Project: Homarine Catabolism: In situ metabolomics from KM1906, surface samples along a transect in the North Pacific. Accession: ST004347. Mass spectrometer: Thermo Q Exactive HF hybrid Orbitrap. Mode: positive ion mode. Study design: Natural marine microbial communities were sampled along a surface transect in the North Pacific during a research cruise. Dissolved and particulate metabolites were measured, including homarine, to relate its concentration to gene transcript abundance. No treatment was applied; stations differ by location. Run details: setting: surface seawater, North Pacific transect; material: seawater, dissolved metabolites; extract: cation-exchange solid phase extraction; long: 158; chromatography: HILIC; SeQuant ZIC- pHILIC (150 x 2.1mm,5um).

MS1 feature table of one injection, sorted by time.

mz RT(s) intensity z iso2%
604.821 976 1.5e4 - -
520.355 977 1.5e4 - -
179.064 979 2.2e4 - -
97.051 979 1.7e4 - -
344.918 979 1.6e4 - -
144.081 979 1.5e4 - -
383.876 981 1.6e4 - -
147.080 982 1.5e4 - -
189.113 982 1.5e4 - -
444.895 983 3.3e4 - -
159.022 983 1.6e4 - -
124.041 984 1.7e4 - -
304.175 984 1.5e4 - -
195.088 985 1.7e4 - -
227.258 985 1.6e4 - -
280.163 985 1.5e4 - -
468.942 986 2.2e4 - -
136.950 986 1.5e4 - -
113.046 986 1.5e4 - -
255.116 986 1.5e4 - -
469.938 987 8.0e4 - -
162.907 987 2.2e4 - -
597.877 987 1.5e4 - -
135.067 988 1.7e4 - -
172.097 988 1.5e4 - -
313.983 990 4.4e4 - -
182.027 990 1.5e4 - -
678.827 991 1.9e4 - -
67.042 991 1.7e4 - -
243.936 991 1.5e4 - -
580.861 991 1.5e4 - -
495.935 992 4.1e4 - -
212.212 992 1.8e4 - -
106.972 992 1.7e4 - -
443.898 992 1.7e4 - -
101.079 993 1.6e4 - -
63.064 993 1.6e4 - -
520.354 993 1.5e4 - -
625.849 994 1.6e4 - -
462.146 994 1.5e4 - -
320.969 995 1.7e4 - -
379.902 995 1.6e4 - -
416.373 996 1.7e4 - -
417.957 996 1.7e4 - -
451.928 996 1.6e4 - -
504.861 999 3.3e4 - -
158.117 999 1.6e4 - -
581.842 999 1.5e4 - -
111.044 1000 1.5e4 - -
280.162 1001 1.5e4 - -
227.259 1002 1.7e4 - -
101.108 1002 1.5e4 - -
77.039 1002 4.5e4 - -
579.866 1003 1.6e4 - -
522.872 1005 3.4e4 - -
595.881 1005 2.0e4 - -
583.838 1005 1.6e4 - -
149.117 1006 1.7e4 - -
682.841 1006 1.5e4 - -
519.901 1009 1.5e4 - -
177.055 1010 6.5e4 - -
600.849 1010 3.4e4 - -
462.146 1010 1.6e4 - -
520.355 1010 1.5e4 - -
216.159 1010 1.5e4 - -
521.875 1011 1.8e4 - -
61.048 1012 1.6e4 - -
503.864 1013 1.8e4 - -
67.042 1013 1.8e4 - -
124.041 1015 2.0e4 - -
96.056 1016 8.0e4 - -
85.051 1016 8.0e4 - -
120.056 1016 7.2e4 - -
111.067 1016 5.7e4 - -
123.055 1016 5.6e4 - -
107.061 1016 4.1e4 - -
144.081 1016 2.9e4 - -
97.051 1016 2.8e4 - -
86.097 1016 2.7e4 - -
82.053 1016 1.9e4 - -
138.091 1016 1.8e4 - -
173.081 1016 1.8e4 - -
84.081 1016 1.7e4 - -
69.045 1017 5.8e4 - -
127.073 1017 5.1e4 - -
159.022 1017 4.2e4 - -
70.041 1017 3.1e4 - -
148.112 1017 2.1e4 - -
211.062 1017 1.7e4 - -
179.064 1017 1.6e4 - -
135.067 1017 2.2e4 - -
506.853 1017 1.6e4 - -
136.112 1017 1.6e4 - -
134.097 1017 1.5e4 - -
105.070 1018 2.2e4 - -
150.091 1018 1.6e4 - -
137.984 1019 6.4e4 - -
167.107 1019 3.5e4 - -
249.185 1019 2.4e4 - -
382.130 1019 1.6e4 - -
108.056 1019 1.6e4 - -
243.937 1019 1.5e4 - -
213.077 1020 1.9e4 - -
261.121 1020 1.7e4 - -
185.154 1020 1.6e4 - -
678.827 1021 1.9e4 - -
604.821 1021 1.8e4 - -
84.056 1022 4.8e4 - -
656.845 1022 2.7e4 - -
136.076 1022 2.1e4 - -
369.135 1022 1.5e4 - -
364.866 1022 1.5e4 - -
244.933 1023 5.3e4 - -
390.964 1023 5.0e4 - -
402.885 1023 3.7e4 - -
181.122 1023 2.9e4 - -
383.876 1023 2.0e4 - -
229.199 1023 1.9e4 - -
93.045 1023 1.8e4 - -
211.169 1023 1.8e4 - -
595.881 1023 1.6e4 - -
109.076 1023 1.6e4 - -
157.122 1023 1.6e4 - -
195.088 1023 1.6e4 - -
180.102 1023 1.5e4 - -
116.107 1024 8.3e4 - -
186.149 1024 1.6e4 - -
150.027 1025 2.7e4 - -
343.154 1025 2.0e4 - -
354.099 1025 1.9e4 - -
170.154 1025 1.7e4 - -
335.978 1025 1.5e4 - -
93.070 1026 1.6e4 - -
137.984 1027 6.0e4 - -
375.938 1027 2.2e4 - -
151.096 1027 1.9e4 - -
234.133 1028 2.1e4 - -
108.045 1028 1.9e4 - -
75.094 1028 1.6e4 - -
338.870 1028 1.5e4 - -
158.117 1028 1.5e4 - -
304.899 1029 4.1e4 - -
381.880 1029 2.4e4 - -
660.816 1029 2.1e4 - -
210.196 1029 1.9e4 - -
89.060 1029 1.8e4 - -
579.866 1029 1.7e4 - -
140.126 1029 1.5e4 - -
379.901 1029 1.5e4 - -
215.164 1030 2.2e4 - -
156.991 1030 1.9e4 - -
443.898 1030 1.5e4 - -
356.880 1031 2.9e4 - -
473.897 1031 2.7e4 - -
277.098 1031 1.9e4 - -
156.077 1031 1.7e4 - -
164.971 1031 1.5e4 - -
476.891 1031 2.4e4 - -
384.403 1031 2.0e4 - -
214.984 1031 1.7e4 - -
180.102 1031 1.7e4 - -
230.175 1032 1.9e4 - -
462.146 1032 1.7e4 - -
364.866 1032 1.5e4 - -
228.232 1033 4.3e4 - -
321.914 1033 3.1e4 - -
482.836 1033 2.1e4 - -
314.147 1033 1.7e4 - -
77.039 1034 4.0e4 - -
106.972 1034 1.7e4 - -
300.885 1035 2.9e4 - -
195.122 1035 2.2e4 - -
168.946 1036 6.3e4 - -
457.880 1036 2.6e4 - -
178.123 1036 2.3e4 - -
124.041 1036 2.2e4 - -
130.061 1036 1.8e4 - -
197.153 1036 1.7e4 - -
626.846 1036 1.7e4 - -
208.127 1036 1.6e4 - -
84.045 1039 1.5e4 - -
186.952 1040 2.5e4 - -
404.859 1040 2.2e4 - -
117.102 1040 2.1e4 - -
140.959 1041 3.8e4 - -
105.043 1041 3.5e4 - -
120.972 1041 2.6e4 - -
208.934 1041 2.2e4 - -
583.838 1041 1.6e4 - -
149.117 1041 1.6e4 - -
144.927 1042 7.4e4 - -
122.006 1042 3.3e4 - -
240.918 1042 2.7e4 - -
479.863 1042 2.5e4 - -
460.854 1042 1.8e4 - -
227.257 1042 1.6e4 - -
329.280 1042 1.5e4 - -
162.929 1043 7.0e4 - -
399.891 1043 6.7e4 - -
475.893 1043 3.4e4 - -
123.117 1043 3.1e4 - -
502.882 1043 2.4e4 - -
173.081 1043 1.6e4 - -
556.843 1043 1.6e4 - -
422.912 1043 1.5e4 - -
280.900 1043 1.5e4 - -
520.355 1044 1.6e4 - -
360.180 1044 1.5e4 - -
136.950 1045 2.7e4 - -
186.944 1045 2.4e4 - -
401.887 1045 6.8e4 - -
218.936 1045 5.0e4 - -
421.873 1045 2.2e4 - -
384.403 1045 1.7e4 - -
200.968 1045 1.6e4 - -
395.919 1046 5.9e4 - -
422.869 1046 5.0e4 - -
344.892 1046 2.7e4 - -
104.107 1046 1.6e4 - -
63.064 1046 1.5e4 - -
234.918 1047 4.4e4 - -
164.930 1047 3.6e4 - -
170.154 1047 1.8e4 - -
477.869 1047 1.8e4 - -
185.154 1047 1.7e4 - -
268.893 1047 1.6e4 - -
203.956 1048 4.0e4 - -
250.051 1048 2.6e4 - -
66.034 1048 1.6e4 - -
112.095 1048 1.6e4 - -
202.922 1049 6.2e4 - -
318.939 1049 5.0e4 - -
142.948 1050 4.9e4 - -
193.002 1050 2.6e4 - -
124.042 1050 2.1e4 - -
323.910 1050 2.0e4 - -
93.041 1051 1.8e4 - -
220.925 1052 3.7e4 - -
156.102 1052 1.6e4 - -
96.958 1054 5.2e4 - -
383.876 1055 2.3e4 - -
495.935 1055 1.8e4 - -
94.045 1056 1.6e4 - -
104.107 1059 1.5e4 - -
662.768 1060 2.2e4 - -
212.212 1060 1.7e4 - -
97.051 1060 1.7e4 - -
108.045 1060 1.6e4 - -
183.138 1060 1.6e4 - -
640.786 1061 2.6e4 - -
584.791 1061 2.0e4 - -
124.041 1061 2.0e4 - -
70.041 1061 1.8e4 - -
211.062 1061 1.6e4 - -
480.818 1062 2.4e4 - -
522.817 1062 2.2e4 - -
300.844 1063 5.8e4 - -
84.045 1063 1.7e4 - -
210.196 1063 1.6e4 - -
72.045 1063 1.5e4 - -
352.936 1064 2.7e4 - -
322.826 1064 2.7e4 - -
366.911 1064 2.2e4 - -
624.729 1064 2.1e4 - -
592.836 1065 3.4e4 - -
213.077 1065 1.5e4 - -
781.695 1066 4.9e4 - -
542.890 1066 4.0e4 - -
264.892 1066 3.8e4 - -
298.959 1066 3.3e4 - -
602.746 1066 3.2e4 - -
258.930 1066 2.5e4 - -
439.884 1066 2.1e4 - -
286.874 1066 2.0e4 - -
229.199 1066 1.9e4 - -
157.086 1066 1.9e4 - -
416.373 1066 1.7e4 - -
170.118 1066 1.5e4 - -
502.786 1067 8.2e4 - -
776.739 1067 8.0e4 - -
285.964 1067 7.7e4 - -
278.862 1067 5.0e4 - -
568.733 1067 4.7e4 - -
344.929 1067 3.9e4 - -
597.791 1067 3.7e4 - -
341.862 1067 3.5e4 - -
569.827 1067 3.1e4 - -
788.810 1067 2.9e4 - -
535.781 1067 2.4e4 - -
227.253 1067 2.0e4 - -
531.885 1067 1.7e4 - -
579.781 1067 1.5e4 - -
213.278 1067 1.5e4 - -
462.850 1067 1.5e4 - -
793.766 1068 5.2e4 - -
798.721 1068 5.1e4 - -
754.757 1068 4.9e4 - -
771.784 1068 4.4e4 - -
382.888 1068 4.0e4 - -
547.845 1068 3.5e4 - -
516.863 1068 3.2e4 - -
521.819 1068 2.5e4 - -
302.990 1068 2.4e4 - -
603.743 1068 2.4e4 - -
562.720 1068 2.4e4 - -
759.713 1068 2.3e4 - -
539.843 1068 2.0e4 - -
216.159 1068 1.8e4 - -
557.761 1068 1.8e4 - -
369.860 1068 1.7e4 - -
280.163 1068 1.5e4 - -
337.890 1068 1.5e4 - -
173.081 1068 1.5e4 - -
172.097 1068 1.5e4 - -
77.039 1069 4.5e4 - -
319.880 1069 3.0e4 - -
574.825 1069 1.9e4 - -
786.650 1069 1.7e4 - -
803.676 1070 3.1e4 - -
357.892 1070 2.6e4 - -
484.832 1070 2.1e4 - -
581.760 1070 2.0e4 - -
127.087 1070 1.9e4 - -
73.065 1070 1.8e4 - -
179.064 1070 1.6e4 - -
154.086 1070 1.5e4 - -
153.077 1071 2.1e4 - -
111.117 1071 1.5e4 - -
517.862 1072 2.6e4 - -
363.844 1072 2.2e4 - -
109.065 1072 2.1e4 - -
75.094 1072 1.6e4 - -
425.856 1072 1.6e4 - -
347.878 1073 7.0e4 - -
328.834 1073 6.9e4 - -
562.809 1073 3.3e4 - -
520.355 1073 3.2e4 1 -
304.248 1073 3.0e4 - -
325.885 1073 2.1e4 - -
158.117 1073 1.8e4 - -
93.070 1073 1.7e4 - -
358.201 1073 1.7e4 - -
138.091 1073 1.6e4 - -
362.847 1073 7.2e4 - -
384.829 1074 3.0e4 - -
544.798 1074 2.2e4 - -
232.114 1074 1.6e4 - -
99.044 1075 1.5e4 - -
195.138 1076 1.6e4 - -
104.107 1079 1.6e4 - -
476.891 1079 1.5e4 - -
125.107 1079 1.5e4 - -
72.045 1080 1.6e4 - -
384.403 1080 1.5e4 - -
362.928 1081 2.2e4 - -
462.147 1081 1.6e4 - -
335.978 1081 1.5e4 - -
578.867 1082 2.0e4 - -
108.056 1082 1.6e4 - -
210.196 1082 1.6e4 - -
133.097 1082 1.5e4 - -
124.041 1084 2.3e4 - -
323.910 1085 1.6e4 - -
170.118 1085 1.6e4 - -
164.971 1085 1.5e4 - -
518.901 1087 1.8e4 - -
227.254 1087 1.6e4 - -
213.185 1087 1.5e4 - -
303.903 1088 1.5e4 - -
85.051 1090 4.2e4 - -
137.057 1090 2.9e4 - -
159.022 1090 2.3e4 - -
440.906 1090 2.2e4 - -
107.061 1090 2.0e4 - -
144.081 1090 1.9e4 - -
418.896 1090 1.9e4 - -
357.973 1090 1.7e4 - -
444.895 1090 1.5e4 - -
96.056 1091 4.5e4 - -
97.051 1091 2.3e4 - -
215.164 1091 1.9e4 - -
468.942 1091 1.6e4 - -
266.915 1091 1.6e4 - -
106.065 1091 1.5e4 - -
70.041 1093 1.7e4 - -
77.039 1094 4.2e4 - -
195.088 1094 1.6e4 - -
89.060 1094 1.5e4 - -
108.045 1095 1.7e4 - -
173.081 1095 1.6e4 - -
334.090 1095 1.5e4 - -
460.854 1097 1.7e4 - -
99.067 1098 2.3e4 - -
249.185 1098 1.7e4 - -
464.796 1098 1.6e4 - -
462.854 1098 1.5e4 - -
359.881 1099 8.2e4 - -
386.818 1099 7.6e4 - -
77.039 1099 4.3e4 - -
408.800 1099 3.1e4 - -
